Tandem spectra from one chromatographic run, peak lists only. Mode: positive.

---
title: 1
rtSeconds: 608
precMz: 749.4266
Mz: [184.071, 527.299, 471.241, 233.225, 334.163, 605.554, 745.504, 415.176, 163.106, 159.111, 211.136, 260.239, 186.073, 85.093, 385.267, 130.932, 185.072, 486.325, 121.099, 189.158, 313.302, 709.438, 167.118, 365.078, 373.206, 711.355, 596.431, 81.073]
RelativeIntensity: [999, 411, 202, 190, 166, 133, 133, 131, 127, 126, 126, 126, 124, 122, 122, 120, 120, 120, 118, 118, 118, 118, 114, 114, 114, 114, 112, 110]

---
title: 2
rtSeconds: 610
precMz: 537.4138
Mz: [537.412, 282.275, 283.281, 406.365, 101.023, 310.305, 116.069, 150.054, 492.446, 511.422, 264.262, 332.300, 184.887, 254.230, 294.297, 173.097, 270.315, 535.412, 192.994, 401.296, 136.082, 281.294, 334.304, 356.268, 368.181, 426.803, 378.292, 214.748]
RelativeIntensity: [999, 183, 142, 99, 88, 88, 87, 87, 87, 85, 84, 84, 80, 80, 80, 77, 72, 72, 70, 69, 67, 66, 66, 66, 66, 66, 65, 63]

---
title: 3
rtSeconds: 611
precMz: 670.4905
Mz: [294.133, 250.142, 269.102, 266.138, 205.084, 251.087, 325.163, 350.190, 276.120, 421.256, 477.318, 295.132, 335.224, 223.094, 610.458, 208.132, 248.127, 340.212, 470.348, 456.294, 293.169, 368.202, 614.435, 237.079, 284.147, 341.219, 668.633, 297.134]
RelativeIntensity: [999, 595, 406, 320, 271, 270, 245, 238, 201, 190, 185, 176, 174, 168, 162, 158, 143, 141, 141, 139, 134, 133, 130, 129, 122, 122, 120, 116]

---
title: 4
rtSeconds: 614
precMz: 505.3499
Mz: [505.345, 169.045, 141.053, 393.226, 172.115, 165.130, 120.082, 183.059, 395.249, 146.072, 189.068, 177.116, 187.059, 109.102, 449.398, 413.379, 141.096, 167.038, 185.152, 123.114, 122.929, 95.042, 97.060, 503.411, 346.294, 176.065, 322.971, 149.130]
RelativeIntensity: [999, 634, 406, 358, 283, 276, 272, 268, 265, 257, 257, 253, 239, 235, 235, 231, 227, 227, 227, 224, 220, 216, 209, 205, 201, 198, 194, 186]

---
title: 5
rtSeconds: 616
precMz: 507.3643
Mz: [507.366, 283.174, 133.097, 395.246, 139.148, 191.013, 255.229, 151.076, 283.264, 505.439, 283.104, 170.047, 319.216, 150.063, 176.062, 123.076, 403.181, 158.988, 245.065, 297.281, 345.196, 246.845, 463.274, 218.122, 211.055, 370.086, 504.486, 505.343]
RelativeIntensity: [999, 189, 158, 158, 133, 131, 131, 129, 127, 124, 122, 109, 109, 107, 104, 102, 102, 100, 98, 98, 98, 95, 91, 89, 87, 87, 87, 87]

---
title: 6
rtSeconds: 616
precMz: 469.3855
Mz: [469.387, 322.348, 326.301, 368.352, 425.377, 280.302, 323.356, 144.052, 285.249, 140.137, 284.333, 188.997, 322.392, 323.317, 300.712, 261.247, 168.037, 188.115, 292.740, 437.281, 250.249, 322.292, 356.269, 204.181, 327.307, 424.359, 467.348, 253.884]
RelativeIntensity: [999, 396, 390, 254, 252, 179, 153, 121, 121, 120, 118, 116, 114, 112, 106, 105, 103, 97, 97, 97, 95, 93, 93, 92, 92, 92, 92, 88]

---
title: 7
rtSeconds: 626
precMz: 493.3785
Mz: [405.329, 433.322, 181.047, 452.335, 406.331, 434.327, 451.330, 109.059, 153.049, 491.458, 253.038, 365.167, 320.258, 133.079, 379.766, 77.921, 79.048, 182.082, 379.817, 336.816, 184.164, 424.797, 241.160, 111.027, 199.061, 285.010, 232.100, 318.790]
RelativeIntensity: [999, 976, 465, 376, 339, 339, 337, 318, 203, 152, 135, 125, 115, 114, 110, 105, 105, 104, 104, 102, 101, 101, 97, 96, 94, 94, 92, 92]

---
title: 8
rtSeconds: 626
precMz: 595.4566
Mz: [595.452, 262.108, 264.120, 236.127, 282.129, 216.100, 192.137, 407.192, 234.114, 314.191, 406.186, 181.045, 310.322, 518.303, 311.289, 265.121, 593.457, 102.058, 104.103, 179.034, 168.052, 150.091, 593.510, 153.049, 391.343, 128.956, 218.114, 347.913]
RelativeIntensity: [999, 435, 383, 168, 157, 145, 136, 122, 118, 104, 98, 89, 87, 87, 85, 84, 81, 80, 80, 76, 75, 74, 74, 72, 72, 71, 70, 70]

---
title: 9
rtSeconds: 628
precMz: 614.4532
Mz: [502.311, 181.047, 239.088, 390.181, 118.082, 221.077, 503.314, 193.046, 225.038, 255.120, 310.304, 369.356, 102.056, 517.345, 330.072, 110.072, 574.438, 293.166, 264.099, 291.191, 124.936, 207.017, 210.072, 317.114, 379.360, 413.254, 446.258, 527.459]
RelativeIntensity: [999, 398, 376, 328, 310, 293, 254, 200, 186, 182, 171, 153, 147, 142, 138, 136, 136, 132, 126, 126, 124, 124, 124, 124, 122, 122, 120, 120]

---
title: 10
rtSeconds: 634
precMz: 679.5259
Mz: [391.259, 392.263, 521.393, 676.430, 522.388, 677.436, 279.133, 679.535, 550.383, 438.338, 297.148, 307.200, 363.275, 596.486, 200.137, 409.268, 335.322, 175.116, 118.082, 614.445, 117.097, 587.542, 233.130, 586.560, 185.077, 396.235, 235.135, 365.341]
RelativeIntensity: [999, 549, 450, 322, 286, 252, 208, 208, 164, 154, 144, 134, 129, 129, 125, 125, 124, 120, 117, 115, 112, 112, 110, 110, 108, 108, 107, 107]

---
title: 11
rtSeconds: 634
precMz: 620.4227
Mz: [507.287, 620.430, 618.595, 447.274, 239.092, 291.195, 313.274, 295.157, 135.121, 296.260, 284.813, 179.178, 269.218, 277.189, 315.043, 560.531, 218.011, 295.317, 296.153, 343.274, 616.421, 618.506, 247.202, 292.183, 558.565, 101.061, 335.082, 559.402]
RelativeIntensity: [999, 849, 636, 364, 324, 278, 278, 252, 249, 242, 206, 193, 193, 193, 193, 193, 184, 184, 184, 184, 184, 180, 177, 177, 177, 174, 174, 170]

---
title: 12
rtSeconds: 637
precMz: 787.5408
Mz: [787.536, 184.072, 727.507, 725.555, 728.513, 346.165, 706.549, 119.082, 185.070, 260.124, 380.216, 318.168, 133.086, 175.019, 543.497, 727.549, 351.108, 238.074, 273.142, 486.259, 325.157, 95.051, 265.088, 729.541, 445.349, 186.076, 364.175, 605.537]
RelativeIntensity: [999, 750, 390, 323, 269, 206, 191, 188, 186, 165, 145, 137, 134, 130, 130, 130, 128, 126, 121, 121, 119, 117, 117, 117, 115, 113, 113, 113]

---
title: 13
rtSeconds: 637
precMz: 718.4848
Mz: [718.483, 184.069, 264.269, 578.522, 515.502, 636.481, 660.477, 658.460, 715.499, 716.509, 606.358, 519.504, 296.254, 525.361, 381.150, 135.077, 266.068, 300.102, 419.227, 518.492, 658.627, 268.097, 307.067, 238.107, 252.079, 348.144, 187.091, 243.288]
RelativeIntensity: [999, 854, 700, 390, 329, 310, 310, 291, 287, 287, 280, 268, 256, 256, 253, 245, 245, 245, 245, 241, 237, 234, 230, 222, 218, 218, 214, 214]

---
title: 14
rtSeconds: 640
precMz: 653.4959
Mz: [653.495, 264.266, 165.127, 279.087, 279.128, 265.074, 429.061, 97.072, 348.243, 338.288, 107.081, 103.118, 261.065, 589.491, 285.252, 395.159, 294.202, 324.295, 233.149, 101.065, 208.175, 263.176, 266.073, 369.364, 506.310, 591.051, 176.062, 187.073]
RelativeIntensity: [999, 161, 154, 154, 150, 144, 142, 129, 121, 117, 115, 113, 111, 111, 110, 110, 108, 108, 104, 102, 102, 100, 98, 98, 98, 98, 94, 94]

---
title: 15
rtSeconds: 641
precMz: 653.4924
Mz: [653.493, 267.085, 651.477, 323.290, 233.076, 265.069, 110.918, 371.247, 651.526, 247.050, 223.085, 282.308, 137.092, 651.431, 263.233, 271.175, 509.409, 297.099, 221.076, 598.394, 220.974, 285.111, 532.556, 538.610, 119.080, 208.924, 311.307, 317.204]
RelativeIntensity: [999, 363, 224, 169, 166, 164, 157, 157, 157, 153, 150, 150, 146, 144, 137, 132, 132, 125, 123, 123, 121, 121, 121, 121, 119, 119, 119, 119]

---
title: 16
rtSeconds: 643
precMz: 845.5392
Mz: [845.542, 842.576, 349.126, 843.581, 87.037, 305.140, 97.060, 195.068, 366.147, 163.075, 657.608, 672.451, 254.049, 101.065, 184.072, 181.050, 786.515, 182.221, 616.487, 335.148, 405.356, 130.056, 617.502, 275.150, 435.166, 127.145, 382.359, 279.085]
RelativeIntensity: [999, 430, 241, 210, 177, 173, 168, 162, 162, 157, 155, 155, 151, 146, 137, 135, 135, 133, 133, 131, 131, 129, 129, 126, 126, 124, 124, 122]

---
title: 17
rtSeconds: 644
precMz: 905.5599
Mz: [905.560, 902.598, 903.602, 423.202, 842.592, 843.602, 405.190, 273.110, 321.138, 408.168, 183.138, 351.139, 903.760, 756.545, 106.946, 577.516, 399.256, 103.120, 424.197, 662.230, 367.137, 736.467, 902.725, 293.834, 261.959, 503.323, 805.628, 901.594]
RelativeIntensity: [999, 800, 564, 212, 189, 132, 103, 98, 98, 98, 96, 96, 96, 94, 93, 91, 89, 88, 88, 88, 86, 86, 86, 83, 81, 81, 81, 81]

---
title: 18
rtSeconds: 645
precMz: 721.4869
Mz: [721.486, 719.471, 542.489, 184.072, 267.081, 661.457, 268.087, 285.097, 283.087, 221.079, 718.492, 235.053, 607.335, 249.079, 221.146, 223.098, 660.474, 208.143, 605.551, 333.144, 608.347, 666.478, 146.982, 353.209, 219.066, 369.288, 116.073, 149.966]
RelativeIntensity: [999, 535, 265, 250, 239, 216, 205, 177, 164, 150, 118, 115, 106, 105, 97, 95, 89, 88, 86, 83, 82, 82, 81, 80, 78, 78, 77, 77]

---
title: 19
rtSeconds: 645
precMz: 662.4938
Mz: [662.493, 660.643, 552.353, 550.371, 551.376, 660.474, 420.311, 189.008, 548.269, 278.143, 292.251, 197.058, 89.054, 438.253, 327.776, 101.067, 242.115, 155.179, 327.333, 484.451, 334.188, 440.229, 436.277, 117.091, 226.948, 182.893, 281.268, 380.228]
RelativeIntensity: [999, 361, 347, 321, 285, 255, 179, 176, 176, 155, 153, 151, 149, 145, 142, 140, 138, 136, 136, 136, 134, 134, 130, 128, 128, 125, 125, 125]

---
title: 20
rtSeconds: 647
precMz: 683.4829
Mz: [615.498, 616.491, 296.186, 210.078, 681.537, 394.270, 345.211, 247.248, 664.456, 476.260, 184.056, 523.408, 442.321, 466.365, 568.342, 216.093, 485.396, 615.572, 225.217, 393.260, 314.189, 392.256, 235.126, 297.274, 482.152, 90.971, 339.261, 495.384]
RelativeIntensity: [999, 445, 348, 224, 218, 215, 203, 197, 197, 194, 191, 191, 188, 185, 185, 179, 179, 179, 176, 173, 170, 170, 166, 166, 164, 160, 157, 157]

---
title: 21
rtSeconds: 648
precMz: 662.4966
Mz: [662.499, 552.354, 587.470, 660.542, 298.242, 550.372, 194.042, 454.363, 264.260, 660.473, 266.099, 381.205, 549.003, 203.120, 326.140, 506.337, 169.043, 268.266, 374.285, 218.123, 551.390, 601.452, 208.106, 279.194, 391.292, 115.105, 109.105, 288.130]
RelativeIntensity: [999, 445, 260, 223, 220, 215, 193, 193, 190, 180, 171, 168, 168, 163, 163, 161, 158, 158, 158, 156, 156, 153, 148, 148, 148, 146, 143, 141]

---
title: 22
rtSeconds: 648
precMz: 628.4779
Mz: [239.055, 221.041, 149.057, 295.116, 277.109, 193.047, 241.073, 240.064, 177.052, 626.664, 121.060, 195.063, 297.126, 425.265, 181.042, 115.041, 559.491, 626.496, 125.020, 265.266, 625.945, 104.001, 235.102, 251.117, 182.954, 91.049, 105.062, 167.070]
RelativeIntensity: [999, 460, 441, 414, 325, 302, 300, 293, 231, 229, 213, 213, 185, 185, 174, 167, 162, 162, 160, 155, 149, 146, 146, 146, 144, 142, 142, 142]

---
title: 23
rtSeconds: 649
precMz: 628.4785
Mz: [239.053, 177.054, 221.043, 241.068, 223.056, 295.116, 169.047, 193.046, 197.080, 149.055, 195.069, 240.060, 281.167, 369.190, 161.093, 313.129, 169.077, 282.102, 370.197, 409.182, 457.181, 167.062, 251.126, 94.069, 213.083, 151.073, 259.080, 291.120]
RelativeIntensity: [999, 738, 540, 476, 331, 314, 244, 244, 237, 226, 215, 213, 206, 189, 184, 173, 169, 165, 160, 160, 160, 158, 156, 154, 154, 149, 149, 149]

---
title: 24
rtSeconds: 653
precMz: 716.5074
Mz: [716.502, 391.284, 335.218, 266.139, 713.618, 129.103, 519.354, 577.512, 184.068, 191.143, 645.551, 714.534, 102.070, 183.129, 267.163, 636.482, 575.520, 181.077, 369.211, 482.531, 267.088, 351.231, 523.444, 151.066, 235.126, 336.219, 101.066, 209.116]
RelativeIntensity: [999, 232, 218, 201, 181, 179, 175, 161, 153, 149, 145, 145, 137, 137, 137, 137, 135, 133, 133, 133, 131, 131, 131, 129, 129, 129, 125, 125]

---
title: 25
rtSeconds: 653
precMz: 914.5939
Mz: [914.597, 226.951, 351.103, 418.176, 378.193, 474.249, 854.579, 98.030, 570.708, 420.180, 293.172, 224.031, 400.162, 382.181, 326.172, 204.107, 912.666, 417.804, 911.623, 707.046, 426.179, 322.135, 419.182, 849.568, 869.534, 354.171, 858.805, 332.213]
RelativeIntensity: [999, 433, 294, 276, 248, 211, 192, 167, 167, 162, 155, 148, 148, 146, 144, 141, 141, 139, 139, 137, 134, 132, 132, 132, 130, 127, 127, 125]

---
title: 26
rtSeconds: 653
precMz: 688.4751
Mz: [688.477, 577.358, 176.067, 576.347, 685.430, 686.486, 354.179, 440.759, 686.648, 549.488, 179.090, 92.975, 352.816, 226.280, 143.077, 669.609, 464.223, 548.831, 400.288, 154.081, 532.362, 109.100, 315.120, 101.063, 331.167, 377.252, 239.059, 617.492]
RelativeIntensity: [999, 260, 252, 241, 190, 166, 164, 154, 154, 152, 147, 143, 143, 139, 137, 137, 135, 135, 132, 130, 130, 128, 128, 126, 126, 126, 122, 122]

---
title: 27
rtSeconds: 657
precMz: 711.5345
Mz: [711.544, 279.088, 498.345, 643.526, 368.206, 322.129, 709.606, 298.095, 642.506, 353.157, 238.071, 278.139, 708.515, 424.264, 709.481, 575.497, 217.081, 189.087, 266.144, 164.074, 337.149, 433.288, 297.089, 339.185, 499.346, 334.195, 239.090, 452.358]
RelativeIntensity: [999, 477, 454, 295, 285, 283, 262, 255, 255, 232, 208, 206, 206, 204, 197, 194, 192, 187, 180, 175, 173, 173, 166, 164, 164, 159, 152, 152]

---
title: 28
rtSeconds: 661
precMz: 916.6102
Mz: [914.609, 916.613, 407.173, 913.646, 322.135, 381.153, 372.193, 321.121, 303.124, 358.165, 913.636, 487.290, 910.684, 855.594, 912.662, 313.270, 913.759, 379.112, 856.588, 352.113, 772.499, 176.057, 441.256, 335.227, 857.594, 311.117, 353.239, 859.383]
RelativeIntensity: [999, 914, 198, 157, 152, 138, 133, 127, 120, 117, 117, 113, 113, 111, 110, 106, 104, 103, 103, 101, 101, 95, 95, 94, 94, 92, 92, 92]

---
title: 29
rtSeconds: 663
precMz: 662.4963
Mz: [662.498, 420.313, 550.378, 551.378, 552.380, 309.185, 467.340, 262.216, 659.451, 624.141, 141.066, 645.577, 121.115, 659.491, 390.400, 450.292, 310.221, 226.867, 337.240, 659.631, 169.049, 392.244, 587.494, 430.318, 564.576, 299.311, 438.247, 261.187]
RelativeIntensity: [999, 193, 170, 126, 105, 94, 69, 62, 61, 59, 58, 57, 56, 56, 55, 55, 54, 53, 52, 51, 50, 50, 50, 49, 49, 48, 48, 47]

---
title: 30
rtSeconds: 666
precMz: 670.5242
Mz: [253.069, 181.045, 279.087, 209.078, 668.596, 229.073, 271.083, 527.385, 578.446, 98.056, 207.064, 279.134, 208.069, 184.134, 133.079, 668.674, 235.083, 109.073, 518.376, 115.069, 474.370, 616.527, 193.801, 154.113, 349.245, 90.081, 615.578, 227.948]
RelativeIntensity: [999, 369, 285, 250, 247, 228, 204, 190, 190, 185, 185, 185, 182, 179, 174, 174, 168, 163, 160, 157, 157, 157, 155, 152, 152, 149, 147, 144]

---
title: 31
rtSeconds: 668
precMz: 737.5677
Mz: [308.151, 251.091, 348.143, 735.500, 306.133, 302.137, 324.143, 290.140, 184.069, 181.045, 239.088, 205.083, 258.147, 734.493, 733.504, 269.098, 304.156, 349.146, 280.151, 404.207, 288.130, 734.567, 279.087, 305.156, 151.115, 253.071, 735.172, 232.134]
RelativeIntensity: [999, 709, 645, 468, 334, 322, 304, 299, 247, 243, 231, 223, 210, 205, 200, 193, 182, 182, 181, 175, 167, 167, 165, 143, 125, 121, 121, 120]

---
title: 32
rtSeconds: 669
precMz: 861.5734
Mz: [861.569, 858.604, 423.218, 351.094, 232.103, 556.360, 392.237, 588.531, 273.199, 429.210, 271.130, 214.020, 421.249, 622.420, 727.560, 352.109, 369.273, 136.061, 234.082, 415.180, 753.568, 323.107, 801.604, 384.196, 259.103, 484.193, 659.603, 677.530]
RelativeIntensity: [999, 184, 161, 157, 144, 138, 136, 127, 123, 123, 121, 117, 117, 117, 117, 115, 115, 113, 109, 109, 109, 107, 107, 105, 102, 102, 102, 102]

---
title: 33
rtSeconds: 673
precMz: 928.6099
Mz: [928.612, 925.637, 390.191, 391.190, 657.754, 344.188, 334.939, 450.198, 869.616, 394.183, 730.515, 756.461, 926.668, 191.008, 377.121, 862.391, 421.179, 392.201, 332.840, 668.591, 726.574, 927.067, 75.101, 244.913, 421.897, 326.177, 581.064, 559.396]
RelativeIntensity: [999, 138, 115, 103, 90, 73, 70, 69, 69, 65, 65, 62, 62, 61, 61, 61, 58, 56, 55, 55, 55, 55, 54, 54, 54, 52, 52, 51]

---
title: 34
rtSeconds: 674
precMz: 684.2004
Mz: [355.069, 359.029, 615.497, 429.091, 616.496, 360.030, 239.095, 430.089, 285.011, 299.058, 225.044, 149.039, 681.419, 431.088, 221.084, 240.088, 341.018, 147.063, 357.063, 356.070, 418.996, 281.049, 360.072, 653.159, 682.613, 335.242, 223.066, 153.157]
RelativeIntensity: [999, 986, 884, 630, 597, 425, 396, 375, 346, 339, 258, 245, 245, 243, 232, 232, 205, 191, 189, 184, 182, 180, 168, 165, 157, 149, 147, 145]

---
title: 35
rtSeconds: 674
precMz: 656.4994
Mz: [225.075, 432.234, 560.359, 124.077, 267.072, 615.416, 226.078, 221.074, 177.108, 208.146, 264.118, 135.077, 192.136, 467.340, 640.360, 445.844, 229.196, 290.080, 543.438, 545.351, 133.862, 197.080, 326.305, 434.260, 295.191, 352.245, 482.389, 181.114]
RelativeIntensity: [999, 430, 302, 285, 285, 285, 281, 276, 268, 268, 268, 264, 264, 264, 259, 255, 251, 251, 251, 251, 243, 243, 243, 243, 238, 238, 238, 234]

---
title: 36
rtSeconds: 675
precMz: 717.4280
Mz: [497.281, 498.283, 499.282, 184.070, 420.234, 124.936, 717.432, 193.157, 425.958, 137.095, 185.992, 543.526, 123.109, 193.055, 243.138, 715.521, 87.050, 95.081, 119.084, 649.472, 187.070, 290.138, 497.231, 211.056, 364.183, 562.396, 658.487, 601.365]
RelativeIntensity: [999, 245, 245, 224, 194, 179, 177, 175, 162, 156, 141, 141, 139, 139, 137, 137, 135, 132, 132, 132, 124, 120, 117, 115, 115, 115, 115, 113]

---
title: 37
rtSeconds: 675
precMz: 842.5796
Mz: [842.573, 124.084, 364.170, 269.102, 346.163, 300.153, 365.176, 783.564, 840.611, 201.128, 839.621, 101.069, 670.984, 478.299, 329.155, 615.489, 584.107, 116.065, 173.133, 223.098, 262.193, 184.893, 552.344, 326.173, 782.557, 251.079, 129.166, 216.921]
RelativeIntensity: [999, 222, 159, 145, 135, 116, 107, 106, 105, 94, 94, 93, 85, 84, 83, 82, 80, 78, 76, 76, 76, 74, 74, 73, 73, 72, 71, 71]

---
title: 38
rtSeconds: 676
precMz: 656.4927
Mz: [656.486, 225.074, 544.364, 197.076, 137.057, 207.063, 264.118, 179.065, 432.238, 291.195, 477.314, 166.105, 90.972, 608.189, 478.340, 208.069, 96.087, 138.088, 545.364, 257.231, 269.172, 337.191, 355.165, 593.498, 353.127, 545.414, 547.314, 574.448]
RelativeIntensity: [999, 847, 390, 290, 280, 273, 259, 217, 217, 196, 196, 189, 187, 177, 168, 156, 154, 152, 152, 149, 147, 147, 142, 142, 140, 140, 140, 140]

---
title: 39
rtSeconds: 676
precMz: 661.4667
Mz: [661.467, 549.341, 225.072, 437.215, 601.444, 658.498, 550.346, 179.071, 197.081, 419.199, 378.198, 546.365, 659.502, 121.060, 226.953, 523.481, 226.076, 384.870, 489.320, 307.004, 226.125, 490.317, 296.193, 117.093, 363.106, 461.403, 477.321, 135.077]
RelativeIntensity: [999, 214, 121, 109, 96, 95, 85, 52, 52, 51, 48, 46, 46, 44, 44, 44, 44, 41, 41, 39, 38, 38, 37, 36, 36, 35, 35, 34]

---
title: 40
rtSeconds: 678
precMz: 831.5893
Mz: [295.117, 831.589, 277.104, 296.120, 828.558, 829.587, 720.467, 332.152, 334.166, 259.093, 719.475, 768.571, 231.101, 827.561, 184.069, 827.612, 381.252, 434.207, 309.164, 315.198, 210.888, 250.111, 158.956, 179.068, 355.134, 708.549, 735.500, 260.105]
RelativeIntensity: [999, 616, 258, 235, 175, 134, 131, 124, 117, 116, 111, 104, 100, 98, 94, 94, 91, 91, 90, 90, 89, 87, 86, 86, 86, 86, 81, 79]

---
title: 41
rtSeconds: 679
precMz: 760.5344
Mz: [760.530, 757.567, 226.075, 758.574, 328.147, 436.260, 649.441, 151.069, 86.924, 641.516, 83.054, 163.148, 147.013, 185.078, 124.084, 548.385, 193.069, 606.469, 176.074, 105.067, 520.323, 571.488, 642.510, 732.562, 99.074, 139.111, 283.154, 575.516]
RelativeIntensity: [999, 332, 159, 115, 113, 105, 105, 104, 100, 94, 93, 93, 89, 89, 88, 86, 85, 85, 82, 81, 81, 81, 81, 81, 80, 80, 80, 80]

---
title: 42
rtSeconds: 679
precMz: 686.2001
Mz: [359.028, 225.039, 429.089, 341.015, 299.062, 360.028, 225.073, 355.069, 239.092, 356.067, 361.027, 285.006, 147.062, 418.996, 167.051, 430.086, 221.087, 149.040, 357.065, 226.039, 223.066, 266.998, 227.041, 227.013, 615.499, 432.085, 281.046, 419.991]
RelativeIntensity: [999, 877, 764, 617, 555, 504, 480, 472, 403, 393, 342, 309, 276, 268, 255, 254, 231, 219, 214, 193, 192, 168, 163, 162, 160, 133, 132, 132]

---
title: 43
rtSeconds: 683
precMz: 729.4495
Mz: [661.464, 662.464, 225.076, 663.472, 666.484, 601.444, 184.072, 512.358, 659.510, 295.139, 340.205, 658.508, 312.223, 453.340, 294.131, 470.354, 544.504, 363.189, 80.942, 83.081, 180.094, 198.086, 216.912, 586.479, 242.099, 313.217, 89.106, 603.486]
RelativeIntensity: [999, 567, 391, 162, 151, 125, 120, 116, 115, 111, 106, 103, 100, 97, 94, 92, 86, 85, 81, 81, 81, 81, 81, 81, 80, 80, 78, 78]

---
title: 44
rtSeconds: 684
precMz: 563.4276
Mz: [563.429, 451.300, 282.275, 183.170, 233.022, 451.331, 162.994, 176.067, 189.024, 313.158, 412.160, 134.996, 138.905, 327.333, 364.354, 505.398, 457.288, 561.325, 561.538, 560.411, 278.156, 561.414, 131.066, 452.310, 148.035, 501.389, 133.086, 388.392]
RelativeIntensity: [999, 459, 223, 174, 149, 149, 146, 144, 144, 141, 141, 139, 139, 139, 131, 131, 129, 129, 126, 124, 121, 119, 114, 114, 112, 112, 109, 109]

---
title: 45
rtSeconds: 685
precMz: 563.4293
Mz: [563.426, 282.284, 560.525, 451.305, 561.524, 309.319, 165.051, 273.120, 180.105, 97.058, 222.105, 453.314, 107.079, 299.315, 177.064, 295.083, 497.387, 560.586, 371.136, 560.405, 175.004, 501.474, 143.187, 232.182, 278.293, 561.391, 190.018, 195.966]
RelativeIntensity: [999, 644, 294, 279, 213, 169, 164, 164, 162, 159, 154, 154, 147, 147, 142, 140, 137, 135, 132, 132, 130, 125, 122, 122, 122, 120, 118, 118]

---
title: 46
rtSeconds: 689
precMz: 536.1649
Mz: [299.061, 415.032, 281.055, 149.042, 147.062, 301.059, 282.276, 344.977, 169.033, 283.049, 300.059, 262.249, 239.145, 347.983, 239.124, 221.086, 264.257, 167.051, 299.307, 345.974, 446.411, 168.078, 326.974, 142.999, 237.093, 90.974, 148.064, 266.015]
RelativeIntensity: [999, 433, 408, 277, 254, 213, 199, 188, 162, 155, 152, 139, 124, 117, 109, 105, 105, 102, 99, 99, 99, 98, 98, 97, 97, 91, 91, 91]

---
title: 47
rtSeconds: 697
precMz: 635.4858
Mz: [635.486, 633.503, 633.613, 225.073, 180.882, 576.465, 163.108, 205.120, 234.118, 633.547, 575.445, 415.163, 465.404, 311.179, 325.311, 477.467, 521.359, 619.303, 632.397, 268.309, 278.239, 304.224, 502.216, 296.244, 598.244, 632.571, 633.456, 264.115]
RelativeIntensity: [999, 358, 275, 236, 206, 163, 154, 140, 131, 131, 126, 124, 121, 119, 117, 110, 110, 110, 110, 108, 108, 105, 105, 103, 103, 103, 103, 101]

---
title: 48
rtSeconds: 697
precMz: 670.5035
Mz: [670.502, 558.378, 559.380, 446.253, 205.143, 204.140, 177.087, 276.120, 277.133, 472.330, 239.088, 447.255, 118.080, 109.096, 560.382, 235.184, 375.837, 557.115, 199.056, 265.270, 200.058, 429.249, 327.238, 309.210, 430.314, 297.289, 428.234, 281.094]
RelativeIntensity: [999, 293, 137, 123, 40, 40, 39, 39, 37, 28, 26, 24, 23, 23, 23, 22, 22, 22, 21, 21, 20, 20, 19, 19, 19, 18, 18, 18]

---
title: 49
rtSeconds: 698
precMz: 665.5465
Mz: [276.123, 204.135, 277.126, 294.131, 662.464, 558.379, 174.126, 248.128, 663.474, 147.112, 177.131, 226.081, 121.059, 202.119, 225.075, 266.136, 250.142, 277.179, 175.114, 251.184, 157.094, 205.143, 109.092, 212.236, 524.496, 147.144, 204.176, 251.146]
RelativeIntensity: [999, 614, 300, 187, 170, 164, 146, 140, 136, 129, 128, 125, 123, 99, 98, 91, 85, 85, 79, 77, 76, 73, 70, 68, 67, 66, 65, 65]

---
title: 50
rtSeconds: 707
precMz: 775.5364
Mz: [775.532, 265.075, 188.121, 642.542, 254.164, 341.161, 663.405, 195.002, 213.129, 535.315, 131.030, 106.053, 707.726, 89.052, 133.084, 283.077, 185.072, 123.114, 509.393, 71.068, 654.550, 194.093, 110.075, 262.075, 590.323, 637.513, 136.077, 184.065]
RelativeIntensity: [999, 161, 153, 144, 142, 134, 134, 132, 125, 125, 123, 119, 119, 117, 115, 114, 110, 108, 108, 106, 106, 98, 95, 95, 95, 93, 91, 91]

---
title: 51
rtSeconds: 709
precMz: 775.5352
Mz: [775.535, 633.573, 465.400, 773.570, 575.416, 261.126, 133.082, 266.078, 135.045, 342.162, 382.160, 608.381, 166.092, 193.119, 264.090, 337.196, 465.297, 247.243, 308.079, 656.523, 756.862, 262.110, 664.410, 184.067, 326.098, 358.188, 267.083, 661.959]
RelativeIntensity: [999, 76, 73, 66, 62, 60, 57, 57, 56, 56, 56, 55, 55, 54, 54, 54, 53, 51, 50, 50, 50, 49, 49, 48, 47, 47, 46, 46]

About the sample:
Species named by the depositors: Homo sapiens
Instrument: maXis
Preparation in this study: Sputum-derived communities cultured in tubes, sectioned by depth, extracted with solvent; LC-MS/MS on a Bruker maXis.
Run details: treatment: untreated; material: sputum culture section
Dataset: 3D WinCF Tubes
Tags: cystic fibrosis
